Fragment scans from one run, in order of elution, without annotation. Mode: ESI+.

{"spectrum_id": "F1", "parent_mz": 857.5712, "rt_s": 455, "mzs": [115.112,142.939,162.990,177.111,233.056,251.154,265.173,285.206,287.096,309.280,310.283,337.303,338.103,339.717,354.881,356.317,361.265,365.134,380.236,411.399,414.287,441.225,442.229,463.255,502.291,532.891,757.517,758.538,760.578,761.582,762.589,765.534,766.539,841.523,853.617,855.612], "intensities": [0.04,0.05,0.07,0.05,0.05,0.06,0.05,0.05,0.04,0.23,0.06,0.05,0.04,0.05,0.06,0.04,0.07,0.07,0.08,0.05,0.04,0.31,0.11,0.06,0.05,0.06,0.08,0.06,1.00,0.45,0.16,0.72,0.14,0.08,0.06,0.10]}

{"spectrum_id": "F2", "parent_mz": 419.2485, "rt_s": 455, "mzs": [139.111,141.168,149.023,149.093,195.125,231.025,251.053,267.210,309.196,313.040,339.286,340.290,341.284,342.285,372.257,377.325,401.204,402.220,405.320,405.354,417.200,417.303], "intensities": [0.07,0.07,0.09,0.06,0.08,0.06,0.06,0.06,0.06,0.06,1.00,0.31,0.06,0.06,0.07,0.10,0.08,0.06,0.06,0.07,0.04,0.05]}

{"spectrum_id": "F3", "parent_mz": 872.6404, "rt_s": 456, "mzs": [109.104,121.105,133.094,139.111,239.149,243.153,267.191,287.180,309.105,309.280,309.364,310.281,312.315,321.211,378.349,383.314,440.340,441.229,441.350,457.199,463.273,464.274,483.379,529.351,732.733,749.523,756.440,811.582,855.604,856.602,857.625,861.086,868.474,868.591,869.484,872.631], "intensities": [0.03,0.03,0.03,0.05,0.03,0.04,0.03,0.03,0.03,0.86,0.03,0.19,0.04,0.04,0.04,0.06,0.04,0.05,0.07,0.03,0.04,0.05,0.04,0.04,0.03,0.03,0.03,0.03,0.13,0.07,0.04,0.03,0.07,0.04,0.03,1.00]}

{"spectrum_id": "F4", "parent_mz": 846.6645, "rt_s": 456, "mzs": [115.113,116.121,173.154,175.135,187.028,199.168,222.143,231.195,239.155,277.125,289.237,291.217,309.271,339.288,340.287,347.281,355.256,367.276,373.255,381.299,404.965,405.320,415.236,419.243,422.342,435.204,441.223,453.218,524.808,751.511,752.504,765.536,766.562,829.619,830.630,842.617], "intensities": [0.45,0.35,0.90,0.30,0.26,0.50,0.28,1.00,0.28,0.29,0.38,0.30,0.33,0.99,0.39,0.28,0.28,0.34,0.68,0.28,0.31,0.29,0.29,0.99,0.28,0.74,0.54,0.45,0.28,0.68,0.38,0.33,0.30,0.39,0.38,0.35]}

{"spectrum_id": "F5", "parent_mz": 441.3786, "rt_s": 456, "mzs": [91.057,95.087,105.074,111.046,119.087,121.103,127.147,129.094,134.104,137.130,137.986,145.106,147.114,151.095,155.085,158.118,159.116,205.184,206.136,206.196,217.200,229.192,237.188,249.220,293.174,297.219,309.245,327.275,339.277,351.321,356.204,398.314,405.348,423.362,424.223,439.319], "intensities": [0.42,0.45,0.32,0.35,0.55,0.37,0.34,0.32,0.38,0.34,0.34,0.32,0.40,0.74,0.55,0.32,0.34,0.34,0.54,0.35,0.34,0.34,0.34,0.38,0.34,0.37,0.37,0.34,0.35,0.38,0.40,0.34,0.80,1.00,0.40,0.71]}

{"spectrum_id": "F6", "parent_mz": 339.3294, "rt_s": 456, "mzs": [121.101,122.107,125.100,125.124,129.123,129.157,135.955,139.112,149.131,153.124,167.144,177.165,191.181,195.171,209.192,217.196,219.220,223.211,228.082,249.239,251.233,257.248,259.240,279.280,286.224,295.192,296.725,303.303,313.196,321.311,323.288,331.212,337.104,337.232], "intensities": [0.10,0.10,0.11,0.10,0.09,0.11,0.09,0.11,0.10,0.10,0.17,0.09,0.09,0.11,0.13,0.09,0.09,0.10,0.10,0.09,0.11,0.22,0.13,0.10,0.09,0.06,0.12,0.07,0.08,0.16,0.11,0.07,1.00,0.09]}

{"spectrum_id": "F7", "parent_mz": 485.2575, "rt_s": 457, "mzs": [107.083,120.088,121.061,141.116,142.086,142.940,147.080,157.085,161.082,173.057,185.127,199.152,205.104,209.127,209.150,211.144,213.181,231.123,239.118,293.215,313.273,315.277,318.164,340.293,381.295,405.359,415.137,427.296,432.254,433.404,441.228,442.230,443.231,482.363,483.368,485.251], "intensities": [0.02,0.02,0.02,0.02,0.02,0.05,0.02,0.02,0.02,0.02,0.01,0.02,0.02,0.02,0.01,0.02,0.02,0.02,0.02,0.02,0.02,0.02,0.02,0.02,0.03,0.02,0.02,0.02,0.02,0.02,0.11,0.08,0.02,0.05,0.05,1.00]}

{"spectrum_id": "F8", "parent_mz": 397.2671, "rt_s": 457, "mzs": [97.071,107.070,108.075,111.118,123.120,131.119,145.101,147.112,172.996,174.998,181.118,185.007,187.026,189.019,191.006,195.118,221.149,257.240,313.167,314.175,315.165,317.307,318.308,331.180,332.194,349.193,350.193,351.185,352.186,367.197,368.195,372.207,380.300,381.353,395.277,395.366], "intensities": [0.05,1.00,0.12,0.05,0.05,0.04,0.04,0.04,0.04,0.04,0.06,0.05,0.20,0.06,0.05,0.06,0.05,0.05,0.14,0.07,0.13,0.14,0.04,0.14,0.05,0.10,0.07,0.06,0.06,0.08,0.06,0.06,0.04,0.04,0.83,0.08]}

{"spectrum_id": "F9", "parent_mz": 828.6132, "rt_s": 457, "mzs": [115.113,116.117,117.091,136.087,159.136,173.154,174.159,175.134,191.162,231.195,232.198,233.175,265.161,269.722,272.199,289.236,290.232,309.225,309.279,310.282,334.334,339.281,347.280,382.095,405.317,407.293,419.237,425.310,441.227,442.237,729.402,735.502,811.585,812.583,826.592,828.602], "intensities": [0.17,0.05,0.14,0.04,0.08,0.73,0.12,0.11,0.05,0.45,0.05,0.06,0.04,0.05,0.04,0.27,0.10,0.06,0.87,0.17,0.07,0.07,0.10,0.04,0.09,0.05,0.06,0.06,0.12,0.07,0.05,0.05,0.18,0.05,0.05,1.00]}

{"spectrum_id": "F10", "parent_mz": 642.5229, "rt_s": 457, "mzs": [133.086,161.102,177.116,178.118,186.048,198.132,199.134,199.174,211.243,223.119,230.144,265.159,272.186,276.163,299.299,323.181,331.207,337.197,343.323,349.256,363.798,400.253,416.256,432.300,441.229,525.323,538.321,604.480,625.484,626.499,632.813,636.952,637.455,637.966,640.463,642.517], "intensities": [0.20,0.09,0.18,0.09,0.09,0.12,0.09,0.09,0.12,0.10,0.09,0.13,0.13,0.09,0.12,0.09,0.09,0.09,0.17,0.10,0.10,0.10,0.09,0.09,0.20,0.12,0.09,0.11,0.29,0.17,0.12,0.27,0.29,0.10,0.10,1.00]}

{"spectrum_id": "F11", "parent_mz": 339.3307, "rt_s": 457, "mzs": [89.058,97.966,111.109,121.098,135.121,139.110,140.025,149.133,153.128,157.122,159.119,163.075,184.208,193.182,195.172,205.192,221.241,234.224,239.240,257.245,267.269,294.227,297.225,303.235,303.302,312.252,313.208,321.314,323.281,325.300,333.251,337.105,337.252], "intensities": [0.08,0.07,0.07,0.07,0.08,0.08,0.09,0.10,0.06,0.08,0.09,0.15,0.08,0.07,0.09,0.06,0.08,0.07,0.16,0.15,0.08,0.09,0.08,0.08,0.09,0.08,0.23,0.15,0.09,0.08,0.11,1.00,0.06]}

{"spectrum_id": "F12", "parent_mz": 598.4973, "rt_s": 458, "mzs": [117.092,123.115,124.081,133.085,161.121,177.111,178.115,206.139,221.136,239.239,254.185,256.268,265.164,283.177,299.295,300.305,301.211,309.277,313.272,327.201,343.323,344.314,364.792,371.228,372.226,381.322,387.341,388.131,449.393,547.400,555.417,581.460,582.464,583.467,595.377,598.489], "intensities": [0.05,0.04,0.04,0.13,0.03,0.10,0.05,0.07,0.05,0.05,0.05,0.04,0.08,0.03,0.09,0.07,0.04,0.03,0.04,0.05,0.06,0.03,0.03,0.11,0.03,0.04,0.06,0.04,0.05,0.04,0.04,0.58,0.26,0.07,0.04,1.00]}

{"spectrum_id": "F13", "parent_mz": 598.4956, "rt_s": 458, "mzs": [108.085,120.088,127.077,127.145,133.086,165.075,177.112,211.241,221.139,249.156,265.162,274.184,283.151,297.181,299.293,309.187,313.273,343.320,371.229,387.348,411.262,444.794,455.333,471.362,493.397,537.433,581.462,582.464,583.470,592.924,593.415,593.915,595.374,596.401,596.463,598.489], "intensities": [0.03,0.03,0.03,0.06,0.13,0.03,0.09,0.05,0.03,0.04,0.08,0.03,0.04,0.03,0.14,0.06,0.03,0.06,0.04,0.03,0.03,0.03,0.04,0.05,0.03,0.05,0.62,0.18,0.03,0.06,0.04,0.04,0.03,0.04,0.04,1.00]}

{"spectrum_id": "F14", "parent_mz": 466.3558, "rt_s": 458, "mzs": [133.017,133.088,137.132,161.137,173.076,184.981,188.123,200.208,225.143,239.118,239.148,257.240,285.216,301.284,303.742,316.182,334.279,339.288,339.801,340.291,383.315,384.319,395.265,413.342,419.255,421.351,422.346,427.245,427.362,429.230,447.371,463.259,463.314,464.296,464.337,466.351], "intensities": [0.04,0.03,0.03,0.03,0.03,0.03,0.03,0.04,0.03,0.04,0.03,0.03,0.04,0.03,0.03,0.04,0.04,0.26,0.03,0.11,0.19,0.17,0.05,0.04,0.04,0.06,0.03,0.04,0.03,0.03,0.04,0.05,0.03,0.03,0.05,1.00]}

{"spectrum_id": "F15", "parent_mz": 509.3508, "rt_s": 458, "mzs": [93.068,109.101,117.089,133.089,145.099,159.104,161.094,161.135,177.114,179.189,185.125,197.080,207.173,212.137,213.163,229.077,239.237,257.248,283.176,283.265,371.270,381.260,383.306,423.295,427.337,441.229,443.165,455.321,473.359,493.407,494.415,506.775,507.347,507.371,507.576,509.345], "intensities": [0.02,0.03,0.02,0.03,0.02,0.04,0.02,0.02,0.02,0.02,0.02,0.03,0.02,0.02,0.04,0.02,0.10,0.06,0.03,0.03,0.02,0.03,0.06,0.02,0.03,0.07,0.03,0.04,0.04,0.10,0.04,0.02,0.03,0.05,0.02,1.00]}

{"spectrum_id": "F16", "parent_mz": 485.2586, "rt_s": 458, "mzs": [103.052,111.044,111.111,112.090,118.079,134.109,142.939,147.087,149.093,163.119,177.111,198.151,213.112,219.217,231.123,231.216,232.133,270.280,313.276,319.254,337.272,339.278,369.206,378.288,388.217,438.989,441.227,442.234,443.224,444.221,450.330,469.357,482.367,483.277,483.367,485.251], "intensities": [0.03,0.03,0.03,0.03,0.03,0.03,0.06,0.03,0.03,0.03,0.03,0.03,0.11,0.03,0.06,0.03,0.04,0.03,0.10,0.03,0.04,0.03,0.03,0.03,0.03,0.03,0.29,0.18,0.07,0.06,0.03,0.10,0.13,0.05,0.05,1.00]}

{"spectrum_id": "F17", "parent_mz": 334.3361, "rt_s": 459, "mzs": [105.036,106.038,109.064,132.997,149.061,150.060,295.203,296.239,306.274,313.194,315.260,317.271,317.306,318.299], "intensities": [0.38,0.33,0.38,0.43,1.00,0.62,0.26,0.34,0.45,0.34,0.40,0.34,0.29,0.34]}

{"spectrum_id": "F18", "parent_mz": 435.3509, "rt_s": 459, "mzs": [97.970,107.083,128.989,131.085,133.104,159.119,189.003,189.043,191.102,227.012,233.227,269.187,283.265,284.271,310.163,331.180,339.287,340.290,349.178,353.322,354.196,355.257,367.203,369.235,372.207,374.198,381.319,399.322,400.330,415.214,417.341,419.242,420.245,421.344,433.333,435.345], "intensities": [0.06,0.03,0.04,0.04,0.04,0.05,0.05,0.04,0.04,0.04,0.03,0.03,0.13,0.06,0.05,0.06,1.00,0.15,0.04,0.05,0.04,0.05,0.04,0.04,0.06,0.04,0.06,0.16,0.10,0.04,0.06,0.10,0.06,0.04,0.05,0.06]}

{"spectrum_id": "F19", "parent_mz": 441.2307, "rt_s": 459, "mzs": [99.099,105.070,107.084,109.104,117.089,122.107,127.113,133.100,135.115,142.940,146.108,147.138,149.094,152.153,163.147,173.091,176.152,177.106,183.120,184.022,188.131,195.082,203.182,206.142,217.198,219.173,250.160,271.238,339.288,351.310,401.156,406.341,421.307,423.363,439.319,441.225], "intensities": [0.01,0.03,0.03,0.02,0.02,0.01,0.01,0.03,0.02,0.04,0.01,0.02,0.03,0.02,0.02,0.02,0.02,0.02,0.02,0.02,0.07,0.01,0.02,0.03,0.02,0.02,0.02,0.02,0.02,0.02,0.02,0.02,0.04,0.03,0.08,1.00]}

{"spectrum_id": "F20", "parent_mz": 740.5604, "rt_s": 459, "mzs": [95.085,107.083,117.091,123.120,133.084,135.119,161.137,173.155,221.179,225.123,225.143,229.162,231.203,232.208,233.174,243.150,243.184,247.246,264.921,267.191,283.257,289.234,290.241,291.222,309.279,310.285,350.826,438.202,442.387,459.152,483.292,635.396,723.523,724.530,737.468,740.552], "intensities": [0.05,0.04,0.13,0.05,0.04,0.04,0.08,0.08,0.04,0.05,0.05,0.05,0.05,0.05,0.10,0.05,0.04,0.04,0.04,0.05,0.04,0.04,0.04,0.04,1.00,0.16,0.05,0.04,0.04,0.06,0.05,0.04,0.21,0.08,0.07,0.89]}

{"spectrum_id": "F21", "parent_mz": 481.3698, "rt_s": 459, "mzs": [99.042,115.076,116.117,179.136,200.152,233.156,248.998,260.249,271.236,271.262,297.273,301.077,309.277,325.168,325.272,337.274,378.299,383.320,441.227,449.802,463.361,479.287,479.347,481.364], "intensities": [0.06,0.06,0.06,0.05,0.05,0.05,0.06,0.07,0.05,0.07,0.05,0.05,0.06,0.05,0.05,0.06,0.04,0.10,0.12,0.06,0.04,0.04,0.22,1.00]}

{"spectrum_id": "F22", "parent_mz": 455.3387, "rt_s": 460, "mzs": [112.122,117.068,130.046,142.115,149.133,151.098,160.124,161.137,163.155,167.099,170.109,177.095,187.020,187.101,188.128,189.097,207.217,229.165,231.219,245.232,263.199,284.263,287.237,313.251,317.226,361.324,395.332,400.301,411.189,413.263,421.342,435.203,437.340,438.398,453.300,455.334], "intensities": [0.06,0.04,0.05,0.05,0.05,0.05,0.05,0.06,0.04,0.06,0.04,0.04,0.04,0.05,0.04,0.05,0.04,0.05,0.05,0.07,0.05,0.06,0.05,0.05,0.05,0.07,0.06,0.06,0.05,0.09,0.06,0.05,0.08,0.06,0.07,1.00]}

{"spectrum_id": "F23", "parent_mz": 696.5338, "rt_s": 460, "mzs": [97.100,133.085,139.109,152.141,153.020,175.135,183.139,231.125,239.161,243.153,264.184,265.181,277.143,277.210,295.203,296.301,309.280,310.277,311.293,337.110,346.164,378.938,389.185,441.358,478.814,495.418,590.412,615.908,636.474,679.496,680.502,687.443,692.158,693.479,694.032,696.528], "intensities": [0.06,0.08,0.06,0.06,0.06,0.05,0.05,0.05,0.05,0.05,0.05,0.05,0.05,0.04,0.05,0.05,1.00,0.11,0.20,0.09,0.05,0.06,0.05,0.05,0.06,0.05,0.05,0.05,0.04,0.18,0.08,0.05,0.05,0.05,0.05,0.90]}

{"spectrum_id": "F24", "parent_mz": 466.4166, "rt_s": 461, "mzs": [121.101,127.152,133.020,133.088,135.091,151.095,155.181,157.102,177.112,178.115,195.123,211.242,213.110,213.221,219.131,221.140,227.048,239.150,240.157,246.191,280.135,299.297,300.296,310.173,344.326,382.212,384.321,387.282,405.365,434.285,449.384,450.386,452.344,452.390,464.274,464.346], "intensities": [0.04,0.08,0.04,0.09,0.04,0.06,0.03,0.05,0.05,0.04,0.05,0.03,0.04,0.04,0.04,0.04,0.04,0.35,0.05,0.04,0.04,0.08,0.04,0.04,0.03,0.04,0.04,0.04,0.04,0.05,1.00,0.22,0.04,0.04,0.04,0.07]}

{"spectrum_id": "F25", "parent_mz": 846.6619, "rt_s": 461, "mzs": [115.073,115.112,117.093,133.084,159.140,173.153,174.159,175.133,196.153,199.166,227.202,231.196,232.198,233.174,239.146,272.094,289.236,291.215,349.259,352.201,388.268,405.319,425.331,463.353,465.325,589.316,790.968,808.004,829.623,830.628,831.627,834.522,836.953,843.585,844.046,846.651], "intensities": [0.02,0.04,0.03,0.01,0.03,0.14,0.02,0.03,0.01,0.01,0.01,0.07,0.02,0.01,0.01,0.01,0.04,0.02,0.01,0.01,0.01,0.01,0.01,0.01,0.02,0.01,0.01,0.02,0.07,0.02,0.01,0.01,0.01,0.01,0.02,1.00]}

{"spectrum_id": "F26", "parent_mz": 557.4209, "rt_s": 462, "mzs": [102.070,117.091,124.083,133.085,177.114,220.009,223.062,224.063,225.043,226.044,227.042,285.011,299.061,302.060,342.206,355.069,356.064,371.099,372.098,373.100,461.703,515.838,535.920,548.900,549.336,549.402,549.910,550.395,551.379,551.879,554.289,554.465,555.387,555.469,557.414], "intensities": [0.06,0.07,0.06,0.12,0.15,0.07,0.26,0.09,0.15,0.06,0.09,0.09,0.15,0.06,0.06,0.09,0.13,0.29,0.14,0.10,0.07,0.06,0.06,0.37,0.07,0.25,0.11,0.09,0.06,0.06,0.06,0.09,0.07,0.08,1.00]}

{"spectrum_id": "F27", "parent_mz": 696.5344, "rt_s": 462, "mzs": [76.960,89.061,107.085,109.098,116.082,117.093,119.085,121.103,140.030,183.104,205.198,221.137,233.173,258.258,299.726,305.206,309.203,309.277,310.204,310.282,311.287,317.282,328.359,337.104,455.381,465.341,504.312,546.344,572.426,646.469,657.434,663.479,679.495,680.467,693.411,694.419], "intensities": [0.14,0.13,0.13,0.15,0.14,0.14,0.13,0.21,0.12,0.13,0.14,0.15,0.14,0.12,0.16,0.15,0.14,1.00,0.14,0.36,0.14,0.12,0.13,0.10,0.14,0.12,0.19,0.14,0.12,0.12,0.19,0.16,0.31,0.17,0.10,0.15]}

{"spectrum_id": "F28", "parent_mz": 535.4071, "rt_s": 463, "mzs": [95.085,124.080,127.039,133.086,151.120,157.105,177.112,188.101,199.132,257.189,276.163,296.191,328.759,351.205,355.083,355.286,366.762,406.266,407.257,414.759,415.253,501.365,505.370,513.281,518.373,519.380,520.367,526.886,527.383,527.888,528.900,529.369,529.868,530.374,533.335,535.401], "intensities": [0.04,0.04,0.04,0.23,0.05,0.04,0.05,0.04,0.04,0.04,0.04,0.04,0.04,0.04,0.04,0.04,0.04,0.04,0.04,0.06,0.06,0.04,0.04,0.04,0.06,0.04,0.06,0.75,0.42,0.12,0.04,0.23,0.07,0.06,0.05,1.00]}

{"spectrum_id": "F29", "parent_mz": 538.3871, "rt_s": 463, "mzs": [124.079,133.084,166.091,177.113,193.168,233.130,244.152,269.276,276.179,313.316,341.779,373.708,421.234,441.302,519.365,520.377,523.329,526.885,526.992,527.386,527.891,529.366,529.864,534.995,535.402,535.584,535.898,536.405], "intensities": [0.09,0.14,0.09,0.11,0.10,0.08,0.08,0.11,0.09,0.09,0.16,0.08,0.08,0.13,0.10,0.08,0.08,0.57,0.08,0.28,0.13,0.32,0.13,0.08,0.92,0.10,1.00,0.45]}

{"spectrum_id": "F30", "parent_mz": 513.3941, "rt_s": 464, "mzs": [102.070,109.065,133.087,142.167,166.173,221.196,249.145,300.694,377.206,382.281,385.800,395.719,397.277,398.272,399.280,413.263,417.278,417.319,421.236,457.334,495.358,499.365,503.389,504.873,505.372,505.875,506.374,507.351,507.851,508.844,510.346,510.408,511.340], "intensities": [0.10,0.09,0.19,0.10,0.09,0.12,0.14,0.10,0.13,0.10,0.09,0.09,0.15,0.14,0.13,0.10,0.09,0.12,0.09,0.10,0.11,0.12,0.09,1.00,0.64,0.21,0.18,0.49,0.30,0.10,0.09,0.18,0.67]}

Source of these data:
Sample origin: Homo sapiens
Instrument: maXis
Study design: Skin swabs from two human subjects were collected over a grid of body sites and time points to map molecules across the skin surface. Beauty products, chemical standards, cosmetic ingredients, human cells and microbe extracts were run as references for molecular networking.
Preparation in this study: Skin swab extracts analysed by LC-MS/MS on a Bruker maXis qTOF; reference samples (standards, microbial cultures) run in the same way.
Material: skin swab
Data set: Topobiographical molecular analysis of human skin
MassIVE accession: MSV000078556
